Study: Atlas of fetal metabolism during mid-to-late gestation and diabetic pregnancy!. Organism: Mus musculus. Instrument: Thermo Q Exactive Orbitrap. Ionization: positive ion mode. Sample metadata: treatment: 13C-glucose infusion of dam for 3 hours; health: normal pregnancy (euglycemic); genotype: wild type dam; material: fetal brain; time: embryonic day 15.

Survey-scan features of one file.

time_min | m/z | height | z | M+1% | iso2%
13.76 | 204.1227 | 1.1e4 | - | - | -
13.76 | 128.1069 | 6.0e3 | - | - | -
13.76 | 268.1899 | 5.2e3 | - | - | -
13.76 | 202.9175 | 4.4e3 | - | - | -
13.82 | 495.8471 | 7.7e3 | - | - | -
13.82 | 490.8918 | 6.9e3 | - | - | -
13.82 | 344.9279 | 6.5e3 | - | - | -
13.82 | 321.9124 | 4.0e3 | - | - | -
13.87 | 274.9586 | 9.2e4 | - | - | -
13.87 | 262.8876 | 7.6e4 | - | - | -
13.87 | 284.8694 | 4.7e4 | - | - | -
13.87 | 279.9141 | 4.4e4 | - | - | -
13.87 | 325.8957 | 1.3e4 | - | - | -
13.87 | 306.8513 | 1.2e4 | - | - | -
13.87 | 300.8432 | 8.5e3 | - | - | -
13.87 | 342.2012 | 8.2e3 | - | - | -
13.87 | 215.0157 | 7.7e3 | - | - | -
13.87 | 473.9746 | 6.6e3 | - | - | -
13.87 | 469.0195 | 6.5e3 | - | - | -
13.87 | 150.0759 | 5.8e3 | - | - | -
13.87 | 320.9275 | 5.8e3 | - | - | -
13.87 | 153.0505 | 5.6e3 | - | - | -
13.87 | 170.1286 | 5.0e3 | - | - | -
13.93 | 212.1182 | 1.8e4 | - | - | -
13.93 | 212.0700 | 1.2e4 | - | - | -
13.93 | 118.1004 | 8.1e3 | - | - | -
13.93 | 360.9052 | 8.0e3 | - | - | -
13.93 | 167.1064 | 8.0e3 | - | - | -
13.93 | 366.9098 | 7.9e3 | - | - | -
13.93 | 709.7901 | 7.5e3 | - | - | -
13.93 | 104.0824 | 7.2e3 | - | - | -
13.93 | 278.8613 | 7.2e3 | - | - | -
13.93 | 274.1754 | 7.0e3 | - | - | -
13.93 | 193.0014 | 6.1e3 | - | - | -
13.93 | 331.0012 | 5.4e3 | - | - | -
13.93 | 316.1610 | 4.9e3 | - | - | -
13.93 | 200.2008 | 4.6e3 | - | - | -
13.93 | 100.0396 | 4.2e3 | - | - | -
14.05 | 194.0979 | 5.3e3 | - | - | -
14.10 | 123.0071 | 4.5e3 | - | - | -
14.10 | 382.1988 | 4.3e3 | - | - | -
14.10 | 147.1682 | 4.2e3 | - | - | -
14.17 | 353.2060 | 3.7e3 | - | - | -
14.23 | 118.0724 | 6.3e3 | - | - | -
14.23 | 211.1691 | 4.8e3 | - | - | -
14.23 | 172.1098 | 4.5e3 | - | - | -
14.28 | 337.8981 | 1.3e5 | - | - | -
14.28 | 354.9246 | 1.0e5 | - | - | -
14.28 | 359.8800 | 3.3e4 | - | - | -
14.28 | 342.8535 | 3.1e4 | - | - | -
14.28 | 364.8354 | 2.9e4 | - | - | -
14.28 | 400.8950 | 1.1e4 | - | - | -
14.28 | 386.8169 | 9.8e3 | - | - | -
14.28 | 405.8493 | 6.9e3 | - | - | -
14.28 | 416.8713 | 5.1e3 | - | - | -
14.28 | 237.1228 | 4.3e3 | - | - | -
14.28 | 127.0753 | 3.7e3 | - | - | -
14.34 | 169.0468 | 6.2e3 | - | - | -
14.34 | 112.0759 | 5.1e3 | - | - | -
14.34 | 220.1324 | 4.7e3 | - | - | -
14.34 | 81.0452 | 3.6e3 | - | - | -
14.40 | 203.0524 | 7.2e3 | - | - | -
14.46 | 212.0595 | 5.1e4 | - | - | -
14.46 | 277.0942 | 9.0e3 | - | - | -
14.46 | 709.9338 | 6.8e3 | - | - | -
14.46 | 274.9305 | 6.2e3 | - | - | -
14.46 | 171.0876 | 5.2e3 | - | - | -
14.46 | 172.1692 | 5.0e3 | - | - | -
14.46 | 137.9801 | 4.2e3 | - | - | -
14.46 | 185.1535 | 3.8e3 | - | - | -
14.52 | 156.9903 | 6.9e3 | - | - | -
14.52 | 210.1855 | 4.4e3 | - | - | -
14.58 | 621.3176 | 5.3e3 | - | - | -
14.58 | 202.9176 | 4.3e3 | - | - | -
14.64 | 153.0504 | 4.8e3 | - | - | -
14.64 | 187.9447 | 4.2e3 | - | - | -
14.64 | 340.0279 | 4.1e3 | - | - | -
14.64 | 355.9438 | 3.7e3 | - | - | -
14.64 | 91.0542 | 3.6e3 | - | - | -
14.69 | 104.0990 | 8.7e3 | - | - | -
14.76 | 434.8910 | 1.9e4 | - | - | -
14.76 | 213.1232 | 4.2e3 | - | - | -
14.81 | 497.8864 | 7.6e3 | - | - | -
14.81 | 417.8640 | 7.3e3 | - | - | -
14.81 | 439.8468 | 6.0e3 | - | - | -
14.81 | 290.9048 | 4.3e3 | - | - | -
14.87 | 212.0100 | 4.0e4 | - | - | -
14.87 | 216.1592 | 4.4e3 | - | - | -
14.87 | 186.9116 | 3.9e3 | - | - | -
14.93 | 212.1766 | 7.0e4 | 1 | 6 | -
14.93 | 118.1204 | 8.9e3 | - | - | -
14.93 | 245.1489 | 5.0e3 | - | - | -
14.93 | 354.2839 | 4.2e3 | - | - | -
15.05 | 280.2626 | 4.1e3 | - | - | -
15.05 | 161.9985 | 4.0e3 | - | - | -
15.05 | 138.0661 | 3.7e3 | - | - | -
15.11 | 193.0945 | 5.9e4 | - | - | -
15.11 | 212.1396 | 5.6e3 | - | - | -
15.11 | 243.0737 | 3.7e3 | - | - | -
15.17 | 122.0063 | 3.3e4 | - | - | -
